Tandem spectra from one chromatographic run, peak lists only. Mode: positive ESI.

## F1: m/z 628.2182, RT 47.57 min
Dominant: [502.861]
Intermediate: [503.529 221.166 494.458 584.389 199.202 605.823 251.811 354.914 295.787 376.746]
Minor: [353.302 458.990 309.328]

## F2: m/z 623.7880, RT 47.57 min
Dominant: [615.042 615.668]
Intermediate: [503.070]
Minor: [606.102 363.981 593.162 385.756 571.676 229.846 504.110 273.821 341.757 295.816 570.963]

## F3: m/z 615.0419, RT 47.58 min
Dominant: [502.845 251.777]
Intermediate: [341.772 221.267 571.221 319.783 363.740 385.979 265.231 295.794 357.421 593.060 503.546 199.192]

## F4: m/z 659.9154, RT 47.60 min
Dominant: [651.248]
Intermediate: [406.450 277.189 525.648 524.906]
Minor: [652.235 607.154 641.579 642.675 377.949 385.346 650.521 221.196 628.812]

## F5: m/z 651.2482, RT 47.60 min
Dominant: [524.996 607.057]
Intermediate: [355.945 251.782 229.820 629.033 399.926 273.813 516.237 221.189 333.776 377.738 177.172 385.406]

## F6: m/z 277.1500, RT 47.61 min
Dominant: [217.183]
Intermediate: [259.095 199.174]
Minor: [218.171]

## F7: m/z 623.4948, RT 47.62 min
Dominant: [615.311]
Intermediate: [502.860 614.549 503.565]
Minor: [363.971 571.242 593.205 273.841 341.910 385.709 251.796 229.847 606.899 357.317]

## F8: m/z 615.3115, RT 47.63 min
Dominant: [503.042]
Intermediate: [341.831 494.588 221.247 570.990 251.751 593.075 319.872 364.056 385.761 273.740 309.343 177.221 357.224]

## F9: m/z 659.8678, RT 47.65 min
Dominant: [651.046 651.764]
Intermediate: [406.329 524.951 277.141 525.585 629.202 356.033 607.267]
Minor: [251.801 273.871 399.924 385.363 421.981]

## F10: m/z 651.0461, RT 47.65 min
Dominant: [525.029 355.996]
Intermediate: [607.104 377.840 629.082 399.956 516.583 229.927 251.714 635.186 221.260 177.134 341.363 265.225]

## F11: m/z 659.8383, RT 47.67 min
Dominant: [651.200]
Intermediate: [525.106 406.377 277.124 652.171]
Minor: [377.978 399.969 355.943 421.843 607.357 273.851 385.369 642.496 629.659]

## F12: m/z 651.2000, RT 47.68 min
Dominant: [525.014]
Intermediate: [356.058 607.016 629.072 229.791 333.784 265.225 399.841 273.743 221.237 385.321 377.769 516.667]
Minor: [635.410]

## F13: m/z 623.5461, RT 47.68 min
Dominant: [615.123]
Intermediate: [503.117 571.227]
Minor: [341.981 613.962 273.816 606.327 363.830 504.084 408.046 251.806 616.174 385.759 605.278]

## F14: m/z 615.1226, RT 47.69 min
Dominant: [503.054]
Intermediate: [571.013 221.227 341.819 251.807 494.272 273.739 592.962 363.746 480.882 386.034 319.713 357.402 207.757]

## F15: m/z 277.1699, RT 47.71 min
Dominant: [217.066]
Intermediate: [259.300 199.101]

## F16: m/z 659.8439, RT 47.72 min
Dominant: [651.000 651.682]
Intermediate: [525.043 356.083 629.220 277.302 399.933]
Minor: [642.664 273.794 421.844 377.745 525.919 607.689 385.397]

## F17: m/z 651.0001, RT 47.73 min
Dominant: [525.030]
Intermediate: [377.833 355.789 607.321 229.787 333.866 221.205 207.784 635.442 516.517 251.779 385.388 309.224 177.209]

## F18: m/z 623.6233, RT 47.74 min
Dominant: [615.222]
Intermediate: [502.919 503.534 614.245]
Minor: [613.147 342.036 571.208 385.952 605.654 363.751 251.762 606.646 604.570 295.880]

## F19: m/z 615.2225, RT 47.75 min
Dominant: [502.951]
Intermediate: [494.586 385.835 251.874 341.766 570.900 357.218 503.767 221.235 363.860 593.306 317.833 319.736]
Minor: [320.358]

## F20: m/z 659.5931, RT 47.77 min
Dominant: [651.042 651.820 525.066]
Intermediate: [251.813 356.088]
Minor: [629.246 273.859 406.393 377.807 341.271 177.146 229.754 385.216 607.703]

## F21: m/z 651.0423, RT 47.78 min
Dominant: [524.882 377.899]
Intermediate: [251.758 355.833 525.557 607.319 629.095 385.411 333.896 516.367 273.696 265.231 309.277 399.877]

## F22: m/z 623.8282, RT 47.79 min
Dominant: [614.909 615.665]
Intermediate: [503.169]
Minor: [613.205 364.015 273.823 295.793 593.254 341.895 604.843 605.639 571.718 570.852 368.365]

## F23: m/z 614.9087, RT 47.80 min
Dominant: [502.870]
Intermediate: [363.825 229.877 571.200 494.450 503.565 341.747 221.242 177.075 385.782 480.735 309.332 265.247 207.788]

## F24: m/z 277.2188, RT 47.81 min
Dominant: [217.241]
Intermediate: [259.158 199.066]

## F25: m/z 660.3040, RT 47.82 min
Dominant: [650.993 651.720]
Intermediate: [525.038]
Minor: [526.049 406.478 356.018 629.259 607.728 273.708 277.284 221.188 295.686 399.767 377.687]

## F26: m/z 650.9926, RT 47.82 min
Dominant: [525.012]
Intermediate: [355.852 377.712 629.262 221.254 516.460 607.007 341.407 635.428 273.824 229.829 265.158]
Minor: [400.103 333.736]

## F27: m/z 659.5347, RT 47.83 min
Dominant: [651.260]
Intermediate: [524.852 525.619 378.071 355.962 607.340]
Minor: [273.791 385.330 399.784 341.372 221.248 629.657 628.935 422.044]

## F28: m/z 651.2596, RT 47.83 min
Dominant: [524.935 355.985 377.844]
Intermediate: [385.388 606.976 629.324 399.978 221.242 333.750 525.779 177.216 635.487 607.688]
Minor: [243.291]

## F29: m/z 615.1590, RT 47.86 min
Dominant: [503.007]
Intermediate: [363.769 570.932 341.980 221.197 593.020 357.257 385.818 480.809 494.266 133.131 593.731 458.979 495.311]

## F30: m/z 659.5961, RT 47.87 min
Dominant: [651.217]
Intermediate: [524.843 525.600 607.230 377.989]
Minor: [652.208 273.879 399.823 642.794 355.764 629.711 221.244 629.000 421.888]

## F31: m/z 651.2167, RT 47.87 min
Dominant: [525.085]
Intermediate: [355.892 377.997 607.141 221.281 265.309 399.794 385.467 629.344 635.570 273.768 334.012 177.170]
Minor: [309.325]

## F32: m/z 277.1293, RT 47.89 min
Dominant: [217.158]
Intermediate: [231.171 199.158]
Minor: [259.101]

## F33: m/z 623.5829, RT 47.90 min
Dominant: [615.002 615.673]
Intermediate: [503.092 613.818 612.848 342.011 363.981 605.234 606.324 593.145 407.665]
Minor: [504.044 357.230 570.915]

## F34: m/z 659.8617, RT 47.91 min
Dominant: [651.240]
Intermediate: [524.869 525.586]
Minor: [607.132 652.228 378.015 251.799 273.807 177.193 399.813 642.711 385.450 422.033]

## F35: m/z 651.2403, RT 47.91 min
Dominant: [524.848]
Intermediate: [356.049 377.731 629.244 525.535 221.036 273.735 333.837 385.295 635.422 607.003 516.332 399.720 309.222]

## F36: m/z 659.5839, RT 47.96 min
Dominant: [651.167]
Intermediate: [525.134 377.968]
Minor: [607.147 652.252 356.068 251.894 629.292 526.088 341.269 273.826 400.154 177.117 650.018]

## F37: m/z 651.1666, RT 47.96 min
Dominant: [525.088]
Intermediate: [629.126 251.781 356.005 607.022 377.793 635.378 273.756 399.802 516.512 341.233 243.267 265.115 221.190]

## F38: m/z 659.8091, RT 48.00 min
Dominant: [650.978 651.714 525.124]
Intermediate: [650.056 629.237]
Minor: [377.833 606.897 356.012 399.853 526.004 385.453 642.725 295.843 341.381]

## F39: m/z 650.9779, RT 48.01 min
Dominant: [525.023]
Intermediate: [355.870 251.758 385.348 516.468 221.214 229.757 399.980 295.795 341.369 265.232 606.828 629.350 177.097]

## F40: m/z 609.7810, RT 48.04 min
Dominant: [600.988 601.660]
Intermediate: [503.145]
Minor: [591.294 592.584 557.222 579.236 504.032 273.788 349.760 327.814 599.246]

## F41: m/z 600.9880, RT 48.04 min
Dominant: [503.022]
Intermediate: [327.911 494.498 273.836 349.960 557.119 177.094 371.669 221.203 329.196 305.897 503.932 579.101]
Minor: [265.158]

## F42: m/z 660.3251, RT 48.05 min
Dominant: [651.277]
Intermediate: [524.971 650.284]
Minor: [652.143 525.715 406.394 378.034 355.968 629.170 607.312 251.810]

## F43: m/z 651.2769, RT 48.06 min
Dominant: [525.047]
Intermediate: [356.056 606.864 385.396 221.220 629.163 229.816 635.313 317.750]
Minor: [399.828 295.695 516.405 341.377 177.121]

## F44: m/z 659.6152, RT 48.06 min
Dominant: [651.213 525.111]
Intermediate: [650.238 607.434]
Minor: [251.821 652.253 355.691 377.718 341.215 177.103 642.699 385.333 295.886 221.202]

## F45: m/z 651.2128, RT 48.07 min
Dominant: [524.876 525.495]
Intermediate: [273.866 355.769 385.352 629.036 516.309 399.936 607.093 199.175 265.310 243.203 221.163 635.713]

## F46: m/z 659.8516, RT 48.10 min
Dominant: [651.244]
Intermediate: [525.122 650.190]
Minor: [652.253 378.013 607.261 251.762 273.847 629.206 221.271 355.791 229.783 399.709 526.051]

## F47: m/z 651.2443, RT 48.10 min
Dominant: [524.818 525.584]
Intermediate: [273.902 629.295 606.879 378.044 355.850 333.771 251.844 221.196 635.462 309.315 265.311 229.963]

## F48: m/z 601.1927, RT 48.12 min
Dominant: [502.865 327.787 503.490]
Intermediate: [557.064 494.288 349.855 295.727 578.932 329.207 251.775 371.727 133.062 305.753 265.174]

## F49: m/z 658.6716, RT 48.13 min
Dominant: [650.884 524.908 649.974 525.515]
Intermediate: [607.081 221.257 629.276 273.841 651.656 251.820 356.085 377.799 177.119 295.716]

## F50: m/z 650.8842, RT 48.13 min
Dominant: [524.887]
Intermediate: [606.697 229.925 355.903 635.449 629.140 525.613 221.053 481.294 382.924 377.336]
Minor: [399.427 487.686 353.311]

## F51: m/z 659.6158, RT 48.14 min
Dominant: [651.192 650.232]
Intermediate: [524.974 525.646 378.042 652.297]
Minor: [273.836 628.910 251.772 221.252 607.261 356.117 400.111 177.090]

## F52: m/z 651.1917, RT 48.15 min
Dominant: [524.940]
Intermediate: [377.114 635.402 606.889 629.180 628.234 265.171 516.434 295.677 356.162 221.158 385.338 377.740]
Minor: [341.339]

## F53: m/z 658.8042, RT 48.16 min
Dominant: [525.134 650.179 651.189]
Intermediate: [378.005 273.816 629.224 355.775 607.204 221.228 177.194 642.754 341.316 229.780 399.660]

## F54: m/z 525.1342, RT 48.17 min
Dominant: [516.447]
Intermediate: [481.149 221.153 243.174 251.830 273.712 265.203 133.099 517.459]
Minor: [309.263 472.049 353.413 472.748 237.893]

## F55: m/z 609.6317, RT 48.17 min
Dominant: [601.168]
Intermediate: [502.834 503.593]
Minor: [602.100 591.593 372.091 557.248 579.249 327.947]

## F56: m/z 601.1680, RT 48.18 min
Dominant: [502.828 327.893]
Intermediate: [503.574 349.859 273.795 557.127 329.225 251.775 494.338 579.018 177.168 295.717 305.903 221.202]

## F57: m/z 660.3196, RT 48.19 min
Dominant: [651.279 650.224]
Intermediate: [524.854 525.636]
Minor: [652.325 607.419 406.203 177.192 378.003 277.298 229.797 273.876 399.904]

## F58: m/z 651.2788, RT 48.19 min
Dominant: [524.867 525.636]
Intermediate: [221.221 295.898 229.797 251.805 377.778 355.856 607.175 627.993 177.169 400.014 635.545 265.193]

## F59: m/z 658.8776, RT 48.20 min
Dominant: [650.935 525.098 650.005]
Intermediate: [377.967 251.776 295.873 607.158 229.764 606.140 221.264 177.160]
Minor: [628.237 642.697 265.159]

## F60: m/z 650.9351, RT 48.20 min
Dominant: [525.067]
Intermediate: [516.429 606.115 628.323 526.065 265.196 295.726 354.930 635.433]
Minor: [221.157 376.932 377.832 199.243 309.298]

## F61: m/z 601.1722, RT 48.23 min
Dominant: [503.008]
Intermediate: [327.718 557.152 349.827 494.444 221.205 305.881 579.177 177.228 295.810 329.360 199.207]
Minor: [265.178 328.377]

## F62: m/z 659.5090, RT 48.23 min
Dominant: [650.193 651.215]
Intermediate: [525.146]
Minor: [273.827 221.209 526.096 606.190 177.175 295.871 251.737 628.254 377.989 641.658 652.370]

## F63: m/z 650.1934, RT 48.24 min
Dominant: [525.149]
Intermediate: [516.552 251.778 221.175 628.350 377.005 273.824 265.273 354.956 177.154 383.260]
Minor: [309.333 502.842 526.059]

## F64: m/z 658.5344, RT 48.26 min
Dominant: [650.232 525.159]
Intermediate: [651.157 295.755 251.873 606.275]
Minor: [641.922 221.210 516.605 229.776 378.030 177.182 355.705 376.917]

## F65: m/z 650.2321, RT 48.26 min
Dominant: [524.887]
Intermediate: [516.503 251.723 628.174 273.814 354.963 295.752 221.158 177.125 376.834 383.416 606.646 525.574 309.328]

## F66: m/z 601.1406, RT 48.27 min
Dominant: [503.065]
Intermediate: [349.867 251.844 327.679 273.713 305.748 329.331 557.129 371.699 295.685 578.981]
Minor: [133.131 221.224 317.663]

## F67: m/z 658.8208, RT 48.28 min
Dominant: [650.204]
Intermediate: [524.877 651.170 525.548]
Minor: [273.743 251.848 177.136 376.968 221.134 295.945 606.780 629.226 377.858 642.760]

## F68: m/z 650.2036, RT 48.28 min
Dominant: [524.883 525.530]
Intermediate: [606.243 221.136 273.699 354.766 207.773 628.281 339.156 383.287 584.003 376.666 503.220 516.998]

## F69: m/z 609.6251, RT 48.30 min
Dominant: [600.926 601.619]
Intermediate: [503.120]
Minor: [371.921 273.787 504.095 592.175 557.187 591.258 579.135 350.004 221.234 327.719 177.157]

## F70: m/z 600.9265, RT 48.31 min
Dominant: [502.968 327.905]
Intermediate: [557.201 349.701 578.861 494.335 251.781 329.312 221.252 371.768 295.886 265.210 305.721 458.475]

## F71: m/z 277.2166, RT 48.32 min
Dominant: [217.083]
Intermediate: [199.195 259.246]
Minor: [229.981 257.132]

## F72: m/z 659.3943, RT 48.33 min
Dominant: [650.211]
Intermediate: [651.237 524.874 525.615]
Minor: [295.700 606.780 273.885 221.266 628.249]

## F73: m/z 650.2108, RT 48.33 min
Dominant: [525.167]
Intermediate: [355.057 628.169 376.760 221.232 606.205 251.790]
Minor: [295.870 383.474 516.551 265.186 177.178 207.805 353.396]

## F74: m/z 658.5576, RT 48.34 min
Dominant: [650.212]
Intermediate: [524.929 525.588 651.247 606.254]
Minor: [273.898 628.768 251.787 221.233 177.220 229.737 339.417 641.752 627.965]

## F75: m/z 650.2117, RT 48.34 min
Dominant: [525.032]
Intermediate: [628.285 251.741 354.965 229.827 605.979 317.852 273.828 199.108 221.245 376.924 177.228 295.758 516.414]

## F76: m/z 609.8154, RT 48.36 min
Dominant: [601.213]
Intermediate: [502.857]
Minor: [602.176 591.231 579.212 371.974 557.217]

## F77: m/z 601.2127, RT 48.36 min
Dominant: [503.047]
Intermediate: [327.926 221.179 251.727 557.170 494.419 349.833 372.002 579.070 295.743 243.281 329.182 133.081 177.155]

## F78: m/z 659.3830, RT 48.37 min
Dominant: [650.171]
Intermediate: [525.139 651.192]
Minor: [295.738 628.301 376.949 606.152 526.100]

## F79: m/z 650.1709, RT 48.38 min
Dominant: [525.067]
Intermediate: [606.231 376.914 516.264 628.231 251.780 295.701 221.153 243.128 354.825 177.179]
Minor: [133.139 398.325 383.414]

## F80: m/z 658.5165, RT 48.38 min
Dominant: [650.172]
Intermediate: [524.867 525.587 273.806]
Minor: [651.114 628.218 398.766 221.106 339.373 605.990 641.964 421.176 606.783 177.136]

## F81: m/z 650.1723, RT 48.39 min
Dominant: [525.100]
Intermediate: [221.184 273.703 628.187 606.169 420.803 243.302]
Minor: [502.976 207.817 376.731 481.131 339.707 398.908 177.100]

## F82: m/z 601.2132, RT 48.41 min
Dominant: [502.890]
Intermediate: [503.578 327.874 494.465 221.225 557.125 251.807 305.726 177.205 229.766 295.814 578.970 285.191 349.714]

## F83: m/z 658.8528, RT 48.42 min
Dominant: [649.969 525.117 650.598]
Intermediate: [651.235 251.871 273.797]
Minor: [628.335 526.083 605.995 376.987 229.864 606.737 177.195 295.953]

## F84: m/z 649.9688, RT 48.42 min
Dominant: [525.002]
Intermediate: [606.009 251.791 376.817 628.006 516.691 221.273 355.007 177.193 309.215 339.374]
Minor: [265.271 606.842 353.183]

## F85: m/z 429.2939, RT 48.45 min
Dominant: [235.130 384.309]
Intermediate: [383.694 382.353 411.403 412.192 385.305]
Minor: [366.249 409.220 269.183]

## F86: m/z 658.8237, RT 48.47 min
Dominant: [649.982 650.743 525.104]
Minor: [251.849 526.047 606.073 339.408 398.850 376.785 273.726 177.124 221.195 516.192 295.785]

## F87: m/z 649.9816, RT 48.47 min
Dominant: [525.118]
Intermediate: [295.774 398.819 221.104 516.513 273.803 627.971 376.803 628.846 605.931 177.182 354.764]
Minor: [526.022 251.852]

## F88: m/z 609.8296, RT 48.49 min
Dominant: [600.927 601.624]
Intermediate: [503.082 591.354]
Minor: [557.197 371.922 579.126 592.268 327.956 590.613 273.801 504.068 221.276 229.879]

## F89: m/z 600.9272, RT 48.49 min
Dominant: [503.129]
Intermediate: [273.825 556.914 229.763 327.653 371.767 349.946 305.929 329.238 221.129 177.111 494.406 579.159 295.721]

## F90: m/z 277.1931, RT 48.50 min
Dominant: [217.139]
Intermediate: [259.209]

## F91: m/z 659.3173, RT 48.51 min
Dominant: [649.988 650.783]
Intermediate: [525.163]
Minor: [628.273 606.742 177.158 526.055 641.668 354.984 398.943 251.793 265.260 383.409 605.823]

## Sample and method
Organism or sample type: Halococcoides cellulosivorans
Mass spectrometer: LTQ XL
Study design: Intact polar lipids of halo(alkali)philic archaea from hypersaline lakes were profiled, one run per strain. The design is a survey of lipid composition across species, with no experimental treatment.
Setting: hypersaline lake isolate
Material: archaeal biomass lipid extract
Data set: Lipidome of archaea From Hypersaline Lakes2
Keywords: amylolytic natronoarchaea, sulfur-respiring haloarchaea, hypersaline lakes, lipids, archaea
